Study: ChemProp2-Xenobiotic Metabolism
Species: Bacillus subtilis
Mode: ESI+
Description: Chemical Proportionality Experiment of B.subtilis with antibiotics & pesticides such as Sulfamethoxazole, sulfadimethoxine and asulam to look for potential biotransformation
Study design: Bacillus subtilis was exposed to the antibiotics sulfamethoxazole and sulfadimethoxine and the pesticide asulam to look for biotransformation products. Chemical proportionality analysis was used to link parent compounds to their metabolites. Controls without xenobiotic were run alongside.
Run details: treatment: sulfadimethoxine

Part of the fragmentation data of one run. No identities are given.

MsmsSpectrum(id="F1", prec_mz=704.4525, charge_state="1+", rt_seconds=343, mz=[59.0498,74.0970,147.1855,183.1624,185.1588,223.2622,280.8585,303.3216], intensity=[11,100,10,42,22,5,4,11])

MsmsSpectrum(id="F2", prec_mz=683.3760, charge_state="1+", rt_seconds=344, mz=[59.0498,66.9461,74.0971,96.0791,132.0550,134.0523,147.1860,183.1618,185.1595,205.1442,207.1409,243.1185,354.1829,393.2212], intensity=[6,6,100,8,72,68,7,11,13,13,10,10,7,6])

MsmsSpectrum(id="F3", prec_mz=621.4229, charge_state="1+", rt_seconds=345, mz=[74.0971,147.1857,183.1624,185.1594], intensity=[100,9,49,12])

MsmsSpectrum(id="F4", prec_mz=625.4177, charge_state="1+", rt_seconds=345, mz=[74.0971,147.1857,183.1625,185.1594,217.2647], intensity=[100,10,25,35,8])

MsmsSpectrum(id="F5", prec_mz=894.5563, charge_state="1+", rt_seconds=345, mz=[74.0971,147.1856,183.1624,185.1594,292.2276,294.2246,401.2943,403.2914], intensity=[94,18,100,31,9,5,18,23])

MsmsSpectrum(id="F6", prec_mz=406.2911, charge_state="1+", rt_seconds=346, mz=[74.0971,75.1004,185.1587,303.3286], intensity=[100,24,5,12])

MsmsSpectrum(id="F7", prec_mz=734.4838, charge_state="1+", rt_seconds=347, mz=[74.0971,147.1858,183.1625,185.1594], intensity=[100,14,46,46])

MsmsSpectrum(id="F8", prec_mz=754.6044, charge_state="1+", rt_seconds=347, mz=[57.0707,59.0498,74.0971,311.2930], intensity=[14,4,100,5])

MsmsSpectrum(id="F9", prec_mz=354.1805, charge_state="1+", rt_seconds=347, mz=[66.9964,74.0971,96.0786,132.0546,134.0520,303.3419], intensity=[5,100,14,20,38,7])

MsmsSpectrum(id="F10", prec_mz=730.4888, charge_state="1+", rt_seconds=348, mz=[74.0970,147.1856,183.1623,185.1593], intensity=[100,13,79,16])

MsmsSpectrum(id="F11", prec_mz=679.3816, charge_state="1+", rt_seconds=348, mz=[59.0499,74.0971,96.0788,101.0602,132.0552,134.0523,147.1859,183.1626,185.1593,205.1445,241.1211,243.1185,350.1865,352.1831], intensity=[10,60,9,23,100,20,5,17,5,14,14,7,9,7])

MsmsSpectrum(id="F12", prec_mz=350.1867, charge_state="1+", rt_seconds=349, mz=[74.0971,96.0788,132.0552], intensity=[100,18,69])

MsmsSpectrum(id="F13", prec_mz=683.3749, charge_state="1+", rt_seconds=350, mz=[59.0499,74.0971,96.0790,132.0552,134.0521,183.1624,185.1592,205.1446,207.1417,243.1181,245.1144,303.3417,352.1835,354.1823], intensity=[7,83,11,93,100,18,19,11,11,11,6,11,10,8])

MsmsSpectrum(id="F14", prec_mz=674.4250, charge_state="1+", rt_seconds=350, mz=[74.0971,147.1855,183.1624,185.1594,303.3194], intensity=[100,7,76,10,7])

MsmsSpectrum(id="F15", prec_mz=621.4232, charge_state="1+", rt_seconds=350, mz=[74.0971,147.1856,183.1623,185.1593], intensity=[100,10,56,13])

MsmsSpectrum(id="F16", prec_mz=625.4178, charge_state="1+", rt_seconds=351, mz=[74.0971,147.1855,183.1624,185.1593], intensity=[100,9,26,36])

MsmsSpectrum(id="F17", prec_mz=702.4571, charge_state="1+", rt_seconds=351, mz=[57.0342,59.0498,74.0971,89.0599,115.0748,117.0908,147.1851,155.1313,183.1624,185.1593,218.0322,218.0582,303.3380,504.0038], intensity=[4,13,100,11,6,5,10,8,79,13,18,7,6,5])

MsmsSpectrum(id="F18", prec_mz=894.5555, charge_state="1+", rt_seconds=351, mz=[74.0971,147.1855,183.1624,185.1594,292.2272,294.2261,401.2938,403.2912,405.2897], intensity=[86,17,100,32,6,5,19,21,5])

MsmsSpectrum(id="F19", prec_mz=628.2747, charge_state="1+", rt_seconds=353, mz=[74.0971,89.0604,107.8489,133.0857,151.1338,183.1630,185.1594,299.0801,301.0728,303.3394], intensity=[100,23,6,9,7,23,7,8,7,23])

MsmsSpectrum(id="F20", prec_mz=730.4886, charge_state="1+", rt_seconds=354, mz=[74.0971,147.1857,183.1624,185.1595,292.2282], intensity=[100,15,88,17,4])

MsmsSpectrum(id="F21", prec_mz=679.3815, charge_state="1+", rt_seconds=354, mz=[74.0971,96.0790,132.0553,134.0524,147.1858,183.1630,185.1602,205.1442,219.2559,241.1207,243.1179,350.1862,352.1834], intensity=[62,9,100,22,5,17,6,15,9,14,6,7,7])

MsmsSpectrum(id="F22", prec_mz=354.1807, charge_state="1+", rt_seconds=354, mz=[74.0971,96.0789,132.0554,134.0523,202.9788,303.3270,315.1596], intensity=[100,17,22,36,5,16,5])

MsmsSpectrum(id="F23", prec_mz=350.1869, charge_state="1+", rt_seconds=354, mz=[74.0970,96.0788,132.0551], intensity=[100,19,67])

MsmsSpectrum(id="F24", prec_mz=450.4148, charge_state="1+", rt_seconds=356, mz=[74.0971,219.1654,219.1903,303.3174], intensity=[100,14,13,6])

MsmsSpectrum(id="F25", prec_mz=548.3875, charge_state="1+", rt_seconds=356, mz=[57.0706,74.0971,80.9485,109.0081,130.9645,303.3266,350.8657], intensity=[10,100,8,6,5,9,4])

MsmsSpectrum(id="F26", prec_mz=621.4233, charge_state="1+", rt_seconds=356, mz=[74.0971,147.1857,183.1624,185.1594], intensity=[100,10,58,15])

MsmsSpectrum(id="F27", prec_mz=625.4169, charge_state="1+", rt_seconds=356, mz=[59.0499,74.0971,147.1855,183.1625,185.1594], intensity=[13,100,8,26,34])

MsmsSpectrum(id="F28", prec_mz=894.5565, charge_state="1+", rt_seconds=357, mz=[74.0971,147.1858,183.1624,185.1597,209.1968,217.1465,217.7509,219.0830,293.3071,303.3345,401.2914,403.2901,565.2264,876.1823], intensity=[100,20,98,33,6,7,36,7,7,8,20,21,7,7])

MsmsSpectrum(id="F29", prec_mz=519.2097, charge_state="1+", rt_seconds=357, mz=[56.9045,74.0971,80.9485,98.9585,183.1628,219.0771,303.3285], intensity=[6,100,6,6,12,6,14])

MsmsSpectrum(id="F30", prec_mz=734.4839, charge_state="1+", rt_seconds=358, mz=[74.0971,147.1859,183.1624,184.1653,185.1594], intensity=[100,12,52,4,53])

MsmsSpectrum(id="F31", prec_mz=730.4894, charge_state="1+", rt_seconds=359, mz=[74.0971,147.1858,183.1625,185.1594,292.2276], intensity=[100,14,88,19,4])

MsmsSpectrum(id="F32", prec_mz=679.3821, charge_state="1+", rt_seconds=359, mz=[74.0971,96.0790,132.0552,134.0524,147.1858,183.1617,205.1443,220.1179,220.1429,239.1053,241.1210,243.1178,350.1857,352.1827], intensity=[67,8,100,23,4,20,15,6,6,4,14,8,8,13])

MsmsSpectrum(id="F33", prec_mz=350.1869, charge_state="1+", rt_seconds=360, mz=[74.0971,96.0789,132.0553,303.3225], intensity=[100,17,72,4])

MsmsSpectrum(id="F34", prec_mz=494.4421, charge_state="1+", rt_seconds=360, mz=[57.0707,74.0971,219.2469,219.2727,282.7852,303.3200,346.7487], intensity=[14,100,11,7,5,6,4])

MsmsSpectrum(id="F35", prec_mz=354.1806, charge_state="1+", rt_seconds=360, mz=[74.0971,80.9485,82.9456,90.9771,96.0790,132.0553,134.0521,194.9015,290.9011], intensity=[100,11,11,12,11,15,55,6,6])

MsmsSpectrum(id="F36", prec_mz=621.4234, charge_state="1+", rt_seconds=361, mz=[74.0971,147.1858,183.1626,185.1596,217.2552], intensity=[100,10,54,12,5])

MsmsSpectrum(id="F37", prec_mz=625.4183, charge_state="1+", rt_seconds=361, mz=[74.0971,80.9484,129.9876,147.1854,183.1625,185.1595,220.8113], intensity=[100,4,5,11,28,35,8])

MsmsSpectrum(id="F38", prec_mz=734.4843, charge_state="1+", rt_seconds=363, mz=[59.0499,74.0971,75.1004,80.9489,147.1860,183.1626,185.1594,303.3438], intensity=[4,100,4,5,14,65,58,6])

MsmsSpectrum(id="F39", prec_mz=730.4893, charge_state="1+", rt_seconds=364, mz=[74.0971,147.1858,183.1625,185.1596,292.2286], intensity=[97,16,100,21,7])

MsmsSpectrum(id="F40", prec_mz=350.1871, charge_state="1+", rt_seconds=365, mz=[74.0971,96.0789,132.0552,242.8521,303.3415], intensity=[100,19,72,4,5])

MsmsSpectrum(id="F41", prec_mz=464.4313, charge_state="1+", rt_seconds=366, mz=[57.0706,74.0971,77.8814,89.0605,90.9773,233.0023,303.3265,356.8854], intensity=[12,100,4,6,5,5,6,5])

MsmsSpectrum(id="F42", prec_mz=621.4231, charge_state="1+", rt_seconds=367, mz=[74.0971,147.1856,183.1623,185.1591], intensity=[100,9,51,11])

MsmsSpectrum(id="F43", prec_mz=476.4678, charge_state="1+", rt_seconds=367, mz=[57.0705,74.0970,219.1495], intensity=[11,100,14])

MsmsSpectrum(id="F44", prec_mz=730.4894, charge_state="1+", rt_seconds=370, mz=[74.0971,80.9484,147.1861,183.1625,185.1591,216.9218,303.3285,616.9170,723.6899], intensity=[100,5,16,77,18,7,18,4,6])

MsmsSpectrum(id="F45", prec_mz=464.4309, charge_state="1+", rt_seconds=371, mz=[57.0707,74.0970,220.2419,311.3775,443.6763], intensity=[11,100,16,5,4])

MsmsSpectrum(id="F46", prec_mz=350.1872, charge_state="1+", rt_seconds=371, mz=[61.0835,74.0971,96.0788,117.9512,132.0553,217.2136,217.2405,303.3284], intensity=[5,100,17,4,74,16,22,12])

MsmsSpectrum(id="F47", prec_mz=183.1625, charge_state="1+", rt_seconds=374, mz=[57.0706,74.0971,113.9640], intensity=[11,100,4])

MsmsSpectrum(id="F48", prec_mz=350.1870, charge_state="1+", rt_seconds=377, mz=[74.0971,87.0097,87.0290,96.0789,132.0555,224.1308], intensity=[100,5,6,15,47,10])

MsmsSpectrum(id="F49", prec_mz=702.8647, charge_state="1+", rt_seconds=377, mz=[59.0497,80.9485,89.0602,90.9771,129.9874,133.0855,158.9644,217.8872,226.9517,303.3256,389.7598,630.1809], intensity=[5,6,11,80,12,6,59,32,100,12,5,6])

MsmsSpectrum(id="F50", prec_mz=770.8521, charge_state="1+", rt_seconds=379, mz=[59.0498,60.9087,76.0920,78.0283,90.9771,129.9876,158.9641,226.9518,265.9632,294.9403,362.9279], intensity=[9,6,6,5,59,11,51,100,7,7,10])

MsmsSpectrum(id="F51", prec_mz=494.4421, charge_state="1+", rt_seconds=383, mz=[57.0705,74.0971,303.3359,467.8342], intensity=[11,100,8,5])

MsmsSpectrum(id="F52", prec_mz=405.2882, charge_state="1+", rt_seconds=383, mz=[74.0971,82.9454,91.0429,147.1853,183.1616,185.1593,303.3341], intensity=[100,11,5,7,7,8,10])

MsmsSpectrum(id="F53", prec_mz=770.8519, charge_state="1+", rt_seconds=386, mz=[66.0349,70.9758,90.9772,129.9875,158.9644,226.9515,257.2169,303.3392,308.8765,362.9256,478.9822], intensity=[4,4,63,8,60,100,5,12,5,13,5])

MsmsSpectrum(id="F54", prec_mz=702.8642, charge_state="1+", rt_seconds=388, mz=[89.0598,90.9771,129.9875,158.9641,221.0235,221.0474,226.9267,226.9515,294.9392], intensity=[5,73,7,62,8,7,6,100,4])

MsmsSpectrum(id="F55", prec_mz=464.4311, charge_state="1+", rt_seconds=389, mz=[57.0706,58.9097,74.0971,90.9774,130.0023,218.2789,303.3348,377.2432], intensity=[10,4,100,6,5,9,6,6])

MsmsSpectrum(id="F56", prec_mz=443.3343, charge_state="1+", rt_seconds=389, mz=[143.1263,303.3190,413.3930,443.3351], intensity=[5,9,5,100])

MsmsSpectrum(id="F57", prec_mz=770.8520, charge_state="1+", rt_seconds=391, mz=[90.9771,129.9875,158.9640,226.9516,294.9372,362.9258], intensity=[55,7,51,100,6,8])

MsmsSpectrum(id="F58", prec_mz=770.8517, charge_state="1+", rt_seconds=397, mz=[90.9772,129.9876,158.9641,218.1510,226.9268,226.9516,226.9766,362.9247], intensity=[64,6,59,20,7,100,6,13])

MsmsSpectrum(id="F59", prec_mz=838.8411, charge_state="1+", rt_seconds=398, mz=[59.0499,74.0972,80.9487,90.9772,158.9640,226.9515,362.9253,430.9120], intensity=[8,5,6,50,53,100,14,7])

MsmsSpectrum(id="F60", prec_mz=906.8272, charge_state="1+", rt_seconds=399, mz=[74.0968,90.9772,129.9879,144.8235,158.9642,226.9517,362.9268,430.9131,442.9667], intensity=[8,39,5,4,42,100,24,9,5])

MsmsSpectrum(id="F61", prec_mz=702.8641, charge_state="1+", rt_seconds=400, mz=[59.0498,89.0604,90.9772,129.9875,158.9642,226.9516,303.3447,362.9244], intensity=[9,5,70,4,64,100,5,5])

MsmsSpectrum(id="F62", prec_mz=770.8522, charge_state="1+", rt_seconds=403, mz=[90.9772,158.9642,226.9516,265.9622,362.9250], intensity=[59,59,100,4,11])

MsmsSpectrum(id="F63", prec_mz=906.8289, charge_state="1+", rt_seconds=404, mz=[90.9772,129.9877,158.9642,217.2613,226.9516,294.9358,303.3349,362.9263,430.9154], intensity=[41,6,44,33,100,5,10,21,9])

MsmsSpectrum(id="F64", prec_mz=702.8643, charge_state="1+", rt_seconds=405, mz=[90.9771,158.9641,221.8328,226.9515,294.9390,362.9238], intensity=[61,60,4,100,4,5])

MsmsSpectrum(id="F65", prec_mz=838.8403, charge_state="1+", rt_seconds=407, mz=[90.9772,129.9879,158.9642,226.9515,294.9406,303.3281,362.9248,430.9152], intensity=[43,5,44,100,5,5,17,6])

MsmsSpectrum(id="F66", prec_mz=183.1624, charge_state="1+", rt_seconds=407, mz=[57.0706,74.0971,113.9643,131.9747], intensity=[10,100,9,5])

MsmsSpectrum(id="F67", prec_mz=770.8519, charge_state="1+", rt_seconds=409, mz=[59.0497,90.9772,129.9879,158.9642,226.9516,294.9387,303.3293,362.9265], intensity=[4,59,4,58,100,5,5,9])

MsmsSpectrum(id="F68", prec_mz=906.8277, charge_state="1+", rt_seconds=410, mz=[90.9772,129.9873,158.9640,216.9229,224.1997,226.9516,294.9382,362.9280,430.9123], intensity=[48,7,48,5,6,100,6,19,5])

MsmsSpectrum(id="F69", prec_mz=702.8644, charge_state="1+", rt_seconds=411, mz=[90.9771,158.9641,226.9515,303.3297,362.9244], intensity=[74,68,100,9,5])

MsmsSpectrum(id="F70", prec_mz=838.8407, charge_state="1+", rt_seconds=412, mz=[90.9772,158.9641,226.9517,362.9269], intensity=[46,50,100,17])

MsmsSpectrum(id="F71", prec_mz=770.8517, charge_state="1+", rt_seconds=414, mz=[90.9772,158.9641,226.9514,294.9395,303.3279,362.9269], intensity=[54,56,100,5,5,9])

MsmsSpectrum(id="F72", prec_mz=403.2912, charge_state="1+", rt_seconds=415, mz=[62.9824,74.0971,80.9486,82.9454,90.9769,129.9872,183.1633,303.3312], intensity=[6,100,17,8,10,5,5,5])

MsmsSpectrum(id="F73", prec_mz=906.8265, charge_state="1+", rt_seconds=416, mz=[90.9771,158.9642,226.9515,226.9768,303.3214,362.9266,430.9131], intensity=[38,49,100,5,4,21,10])

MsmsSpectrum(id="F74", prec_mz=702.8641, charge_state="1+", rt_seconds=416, mz=[90.9772,158.9642,226.9515,303.3171,362.9252], intensity=[58,52,100,6,5])

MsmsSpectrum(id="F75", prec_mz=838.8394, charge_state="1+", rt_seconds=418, mz=[90.9772,158.9642,226.9516,294.9391,303.3212,362.9254], intensity=[45,46,100,6,9,19])

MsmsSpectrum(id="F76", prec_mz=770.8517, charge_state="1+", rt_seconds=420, mz=[90.9772,158.9642,218.0707,226.9515,362.9256], intensity=[59,51,9,100,9])

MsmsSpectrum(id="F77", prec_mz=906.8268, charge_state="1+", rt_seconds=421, mz=[90.9772,158.9642,219.2728,226.9516,265.9626,294.9386,362.9265,430.9142], intensity=[43,50,12,100,5,7,19,8])

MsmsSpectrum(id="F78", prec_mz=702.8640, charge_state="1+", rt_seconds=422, mz=[90.9772,158.9642,226.9516,303.3485,362.9244], intensity=[70,67,100,4,5])

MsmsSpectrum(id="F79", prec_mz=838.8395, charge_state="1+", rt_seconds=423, mz=[90.9772,158.9642,226.9517,294.9379,303.3412,362.9270,430.9126], intensity=[50,56,100,4,7,19,5])

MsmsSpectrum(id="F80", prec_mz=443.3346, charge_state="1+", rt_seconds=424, mz=[194.1525,217.8824,217.9079,303.3391,315.1845,443.3355], intensity=[4,13,12,5,4,100])

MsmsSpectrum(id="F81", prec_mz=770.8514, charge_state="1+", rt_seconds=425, mz=[90.9772,158.9642,218.0836,226.9516,362.9262], intensity=[67,57,5,100,11])

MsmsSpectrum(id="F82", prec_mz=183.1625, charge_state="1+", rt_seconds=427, mz=[57.0707,72.9377,74.0971,113.9638,131.9744], intensity=[8,4,100,12,8])

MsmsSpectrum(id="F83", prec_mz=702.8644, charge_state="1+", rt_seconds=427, mz=[90.9772,158.9642,226.9515,303.3375,362.9268], intensity=[68,57,100,5,5])

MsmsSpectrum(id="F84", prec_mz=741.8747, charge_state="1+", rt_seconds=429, mz=[55.0152,56.9833,59.0497,62.9822,79.0822,90.9772,123.0790,129.9879,158.9640,197.9750,221.8705,226.9520,265.9628,303.3373], intensity=[5,5,8,14,6,66,6,100,52,24,6,65,95,11])

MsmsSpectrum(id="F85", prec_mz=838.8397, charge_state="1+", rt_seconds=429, mz=[90.9772,158.9642,226.9516,362.9272,430.9125], intensity=[47,46,100,15,5])

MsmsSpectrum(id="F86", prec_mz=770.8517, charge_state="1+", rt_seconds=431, mz=[90.9772,158.9642,218.0726,226.9516,362.9259], intensity=[69,62,9,100,10])

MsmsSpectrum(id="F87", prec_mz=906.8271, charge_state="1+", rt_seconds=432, mz=[90.9773,158.9643,226.9517,294.9394,362.9265,430.9106], intensity=[48,55,100,7,20,10])

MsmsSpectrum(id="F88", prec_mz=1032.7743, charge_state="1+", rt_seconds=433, mz=[80.9483,90.9773,105.9414,158.9641,216.9232,226.9519,352.8998,362.9287,420.8847,430.9108,542.3418,674.0880,687.9218,778.6137], intensity=[13,39,6,37,64,100,25,18,26,9,6,6,6,7])

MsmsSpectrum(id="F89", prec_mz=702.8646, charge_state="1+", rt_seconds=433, mz=[90.9772,158.9642,226.9516,362.9255], intensity=[68,55,100,6])

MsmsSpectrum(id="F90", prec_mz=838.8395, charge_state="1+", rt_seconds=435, mz=[90.9772,158.9643,226.9517,294.9380,303.3105,362.9272,430.9172], intensity=[47,49,100,6,5,19,6])

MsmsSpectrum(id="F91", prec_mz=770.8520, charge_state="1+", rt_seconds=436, mz=[90.9772,158.9642,218.0821,226.9516,362.9265], intensity=[60,56,4,100,12])
